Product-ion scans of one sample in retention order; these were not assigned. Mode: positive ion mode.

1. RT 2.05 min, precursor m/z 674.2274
# mass,I(rel) %
104.107,1
143.117,4
143.157,3
144.108,1
144.156,1
184.071,15
451.205,3
473.260,1
509.175,5
509.200,2
510.365,2
511.235,1
532.319,1
533.356,2
540.307,1
555.164,2
557.133,2
557.159,4
612.257,1
612.283,1
614.182,52
614.324,19
616.172,100
630.339,2
674.232,34

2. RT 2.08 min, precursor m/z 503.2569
# mass,I(rel) %
83.049,3
88.111,2
89.116,2
133.062,2
171.112,5
175.010,4
227.044,6
229.003,3
231.075,2
257.064,7
283.108,8
313.121,32
362.271,3
369.181,9
435.168,5
447.190,49
486.304,3
501.734,2
503.253,100

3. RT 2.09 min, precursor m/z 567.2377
# mass,I(rel) %
59.063,12
104.111,1
377.085,1
403.289,2
429.323,1
447.263,1
447.281,6
465.307,1
504.909,1
507.276,1
507.298,3
508.258,1
509.370,1
509.386,2
523.173,1
523.202,1
526.221,1
526.242,11
567.239,100

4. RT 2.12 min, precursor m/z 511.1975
# mass,I(rel) %
86.099,1
104.107,8
105.112,2
125.001,1
184.072,33
185.076,9
328.292,2
434.269,1
455.133,40
492.336,2
493.343,20
511.197,100

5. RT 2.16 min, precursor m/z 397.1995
# mass,I(rel) %
69.034,1
89.059,4
91.057,2
107.087,1
119.023,2
119.085,44
129.074,1
133.066,4
133.080,1
133.100,2
135.081,5
142.077,1
175.010,2
185.095,2
196.137,1
197.127,5
198.126,1
199.114,1
204.187,1
207.102,3
231.081,3
263.131,9
287.135,4
288.233,3
296.200,5
337.190,2
379.295,3
380.197,1
380.277,8
380.338,10
397.199,100

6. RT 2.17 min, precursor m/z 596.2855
# mass,I(rel) %
88.114,26
104.104,1
155.098,1
182.120,1
184.075,2
317.117,2
318.119,2
499.087,1
537.289,1
537.306,2
578.510,1
596.291,100

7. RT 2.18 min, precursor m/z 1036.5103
# mass,I(rel) %
119.085,3
133.064,1
263.128,2
307.117,2
397.199,6
411.180,3
489.214,1
531.272,100
547.265,2
548.298,52
1036.506,45

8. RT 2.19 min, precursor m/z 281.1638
# mass,I(rel) %
93.035,2
95.038,1
121.029,3
122.033,4
123.035,4
149.023,51
150.027,80
151.029,100
184.067,1
205.090,4
206.088,7
207.092,18
240.098,1
281.164,21

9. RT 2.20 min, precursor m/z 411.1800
# mass,I(rel) %
89.063,3
105.071,3
133.066,70
177.121,2
215.106,1
234.114,1
243.104,8
282.162,2
296.185,6
296.207,1
304.696,8
308.143,8
310.170,27
351.182,4
351.198,10
351.229,32
370.172,8
394.341,3
411.176,100

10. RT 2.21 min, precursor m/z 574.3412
# mass,I(rel) %
88.114,3
104.106,2
119.085,1
149.023,38
184.071,8
205.085,32
279.159,100
296.185,3
415.211,1
454.194,2
487.237,4
492.356,2
533.170,3
533.190,3
556.362,2
556.386,2
557.284,3
557.323,2
574.341,29

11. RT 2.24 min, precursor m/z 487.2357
# mass,I(rel) %
135.119,1
146.983,1
149.034,1
151.050,3
197.011,1
217.099,10
235.110,21
281.069,19
341.304,1
431.168,1
444.254,1
446.128,1
485.696,1
487.236,100

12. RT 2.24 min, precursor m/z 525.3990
# mass,I(rel) %
86.098,2
125.000,4
184.073,100
185.076,35
342.307,1
507.363,13
523.701,2

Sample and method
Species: Mus musculus
Study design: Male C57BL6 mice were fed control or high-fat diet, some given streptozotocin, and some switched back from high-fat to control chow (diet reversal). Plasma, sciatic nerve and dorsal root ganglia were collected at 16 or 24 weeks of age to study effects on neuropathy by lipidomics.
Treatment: high-fat diet plus streptozotocin
Time: 16 weeks of age
Strain: C57BL/6
Material: plasma
Title: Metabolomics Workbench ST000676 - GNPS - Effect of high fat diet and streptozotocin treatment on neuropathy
